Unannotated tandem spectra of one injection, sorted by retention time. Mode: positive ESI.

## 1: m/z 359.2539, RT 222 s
100.1160 = 47
102.0968 = 81
114.1319 = 44
120.0848 = 24
123.1204 = 15
128.1136 = 22
128.1480 = 100
158.0950 = 15
175.1226 = 29
233.1677 = 23
261.1604 = 15
285.1930 = 15
311.1800 = 14
357.1848 = 21

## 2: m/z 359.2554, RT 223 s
100.1174 = 63
102.0974 = 100
114.1324 = 43
120.0846 = 17
123.1220 = 29
128.1150 = 23
128.1463 = 73
157.0903 = 11
174.0926 = 36
175.1221 = 21
184.1709 = 11
202.0848 = 13
233.1672 = 31
302.2169 = 22

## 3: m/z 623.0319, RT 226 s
289.9431 = 8
331.9536 = 11
351.9595 = 9
393.9701 = 22
413.9760 = 16
415.9721 = 13
455.9857 = 23
457.9827 = 8
475.9940 = 23
477.9888 = 38
540.0056 = 99
541.0085 = 12
558.0162 = 33
623.0318 = 100

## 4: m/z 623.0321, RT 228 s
289.9433 = 6
331.9537 = 12
351.9591 = 10
393.9699 = 21
413.9758 = 16
415.9720 = 15
455.9872 = 21
457.9847 = 6
475.9936 = 24
477.9890 = 39
540.0060 = 100
541.0082 = 12
558.0170 = 35
623.0321 = 94

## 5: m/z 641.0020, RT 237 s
184.0762 = 11
313.1046 = 7
340.1949 = 7
352.9901 = 7
359.0379 = 7
364.0846 = 8
391.0381 = 8
423.0818 = 7
465.0389 = 7
540.0007 = 9
582.0395 = 9
602.0237 = 100
603.0228 = 16
619.0573 = 7

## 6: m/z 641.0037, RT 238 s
122.0100 = 6
204.9779 = 6
206.9303 = 6
214.0425 = 6
216.1450 = 5
222.0533 = 6
253.0361 = 8
257.0477 = 5
332.9407 = 5
457.9881 = 6
540.0052 = 9
602.0233 = 100
603.0248 = 13
640.9983 = 8

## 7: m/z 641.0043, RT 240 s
239.0379 = 10
266.0147 = 7
327.0532 = 7
373.9646 = 7
393.0496 = 7
435.9769 = 14
445.1337 = 8
518.0074 = 7
540.1154 = 7
577.9129 = 8
580.7153 = 7
602.0255 = 100
603.0257 = 18
619.9572 = 8

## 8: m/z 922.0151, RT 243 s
116.0789 = 6
167.0440 = 5
192.0712 = 3
231.0977 = 17
284.1736 = 4
341.1984 = 4
454.9359 = 3
547.1362 = 4
571.8455 = 3
644.0099 = 6
673.2487 = 3
741.0981 = 4
773.0267 = 4
922.0111 = 100

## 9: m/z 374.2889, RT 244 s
95.0919 = 23
97.1069 = 23
108.0935 = 9
111.0877 = 15
144.1078 = 17
171.0672 = 12
177.1672 = 23
178.1676 = 11
195.1780 = 20
202.1129 = 10
261.1031 = 12
297.2052 = 66
355.9534 = 9
374.2886 = 100

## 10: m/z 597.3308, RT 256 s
196.1349 = 4
225.0827 = 8
231.0940 = 4
243.0925 = 21
244.1004 = 5
246.1316 = 4
261.1020 = 100
262.1054 = 11
279.1158 = 20
411.2029 = 30
412.2004 = 10
429.2121 = 16
453.2683 = 9
595.3347 = 4

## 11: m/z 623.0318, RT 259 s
289.9435 = 7
331.9539 = 13
351.9591 = 10
393.9687 = 23
413.9762 = 14
415.9721 = 15
455.9865 = 21
457.9833 = 6
475.9937 = 24
477.9890 = 41
540.0060 = 100
541.0098 = 14
558.0165 = 35
623.0331 = 92

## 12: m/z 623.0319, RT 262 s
289.9442 = 6
331.9549 = 9
351.9601 = 8
393.9699 = 19
413.9756 = 16
415.9698 = 12
455.9861 = 17
475.9925 = 21
477.9881 = 38
540.0060 = 97
541.0087 = 9
558.0161 = 31
559.0197 = 5
623.0325 = 100

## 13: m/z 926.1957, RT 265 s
305.1710 = 100
306.1754 = 14
644.0095 = 13
922.0110 = 5
923.0092 = 3

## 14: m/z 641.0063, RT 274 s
147.1168 = 14
164.9334 = 14
318.0309 = 13
325.1130 = 13
336.1506 = 13
361.2307 = 13
367.2603 = 18
389.0661 = 16
524.0185 = 17
545.9967 = 14
582.0143 = 36
602.0259 = 100
603.0281 = 21
615.9581 = 13

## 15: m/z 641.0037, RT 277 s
210.0227 = 9
241.9933 = 8
304.1300 = 9
315.1136 = 15
373.1443 = 10
374.0161 = 9
381.2056 = 10
410.0979 = 11
540.0071 = 11
582.0209 = 15
602.0189 = 100
603.0386 = 16
604.0599 = 9
641.0108 = 11

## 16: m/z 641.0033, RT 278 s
162.0552 = 8
203.0299 = 11
216.1301 = 10
218.0477 = 9
227.0643 = 8
290.0090 = 9
339.1410 = 13
339.2270 = 8
358.1976 = 11
488.9554 = 8
518.0014 = 11
602.0193 = 100
603.0209 = 13

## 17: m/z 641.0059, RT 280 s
173.0323 = 10
187.0753 = 13
273.1515 = 10
324.8909 = 11
409.2189 = 11
435.9778 = 10
471.0507 = 10
477.9094 = 13
539.9979 = 11
581.0259 = 10
581.5263 = 9
582.0127 = 13
602.0189 = 100
603.0524 = 25

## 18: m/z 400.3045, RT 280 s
95.0907 = 23
109.1056 = 42
111.1197 = 19
115.9640 = 10
123.1187 = 13
129.0789 = 12
133.9764 = 18
144.1067 = 11
193.1957 = 76
194.2021 = 10
203.1759 = 10
211.2073 = 100
212.2148 = 9
400.3023 = 74

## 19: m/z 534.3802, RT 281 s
147.1165 = 22
185.1667 = 24
213.1602 = 22
214.1780 = 46
215.1843 = 12
242.1750 = 100
243.1760 = 15
246.1786 = 13
253.1660 = 23
341.2457 = 36
342.2452 = 13
352.2482 = 13
373.2585 = 17
501.3415 = 18

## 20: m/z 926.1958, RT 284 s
120.9945 = 6
303.1562 = 16
305.1730 = 100
306.1492 = 5
306.1809 = 7
307.1761 = 7
397.0982 = 5
449.2266 = 6
463.1727 = 6
481.0277 = 7
641.2858 = 6
644.0141 = 25
922.0154 = 21
923.0230 = 11

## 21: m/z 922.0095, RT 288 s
106.9520 = 5
225.0370 = 4
230.0990 = 5
233.1688 = 4
263.1249 = 6
301.0753 = 5
302.1554 = 6
305.1714 = 14
323.1306 = 5
602.0777 = 5
604.9726 = 4
644.0507 = 6
762.7247 = 6
922.0160 = 100

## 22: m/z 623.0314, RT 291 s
331.9529 = 11
351.9587 = 9
373.9637 = 6
393.9695 = 23
413.9778 = 16
415.9728 = 15
455.9861 = 21
457.9817 = 7
475.9929 = 23
477.9887 = 42
540.0061 = 100
541.0087 = 14
558.0161 = 33
623.0313 = 88

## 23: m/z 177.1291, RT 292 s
105.0780 = 6
107.0554 = 100
107.0901 = 7
108.0577 = 5
117.0730 = 5
119.0267 = 4
121.0454 = 9
135.0891 = 6
149.0268 = 17
154.9116 = 4

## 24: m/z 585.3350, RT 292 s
116.1092 = 5
123.1211 = 12
159.0673 = 15
202.1067 = 13
216.1256 = 100
217.1246 = 13
242.1387 = 9
324.1887 = 8
324.2221 = 6
371.2167 = 30
372.2209 = 5
476.0099 = 6
558.0097 = 5
585.3386 = 10

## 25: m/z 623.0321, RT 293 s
331.9558 = 11
351.9595 = 9
353.9547 = 6
393.9700 = 21
413.9758 = 15
415.9720 = 13
455.9853 = 22
457.9811 = 7
475.9934 = 25
477.9891 = 36
540.0060 = 100
541.0089 = 11
558.0162 = 34
623.0325 = 88

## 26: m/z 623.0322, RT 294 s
289.9445 = 8
331.9542 = 12
351.9584 = 9
393.9687 = 24
413.9763 = 15
415.9705 = 14
455.9869 = 21
457.9833 = 7
475.9936 = 25
477.9886 = 42
540.0056 = 100
541.0096 = 12
558.0156 = 36
623.0316 = 86

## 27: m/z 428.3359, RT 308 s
107.0876 = 3
109.1062 = 12
111.1219 = 5
123.1219 = 7
133.0676 = 100
137.1362 = 6
144.1061 = 8
151.1521 = 3
157.1641 = 4
221.2279 = 27
222.2262 = 3
239.2392 = 18
240.2433 = 9
428.3381 = 33

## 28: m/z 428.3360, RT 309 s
95.0896 = 12
97.1066 = 8
105.0768 = 11
109.1053 = 29
133.0685 = 100
137.1374 = 13
144.1050 = 24
151.1546 = 7
221.2265 = 51
239.2362 = 52
240.2417 = 8
285.2468 = 9
353.2690 = 8
428.3336 = 60

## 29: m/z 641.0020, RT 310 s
133.0904 = 12
136.0136 = 13
169.1025 = 17
178.0434 = 13
282.9880 = 13
365.0417 = 12
398.2437 = 36
399.2421 = 19
432.2191 = 20
437.1955 = 14
601.9164 = 14
602.0168 = 100
603.0372 = 29
641.0105 = 28

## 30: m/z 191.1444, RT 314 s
103.0590 = 12
107.0540 = 100
108.0563 = 9
121.0688 = 38
122.0728 = 3
133.0695 = 3
135.0848 = 10
149.1003 = 8

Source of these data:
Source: Trachymyrmex septentrionalis
Acquired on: impact
This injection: treatment: Trichoderma sp. JKS1879; extract: dichloromethane-methanol 2:1; material: ant
Data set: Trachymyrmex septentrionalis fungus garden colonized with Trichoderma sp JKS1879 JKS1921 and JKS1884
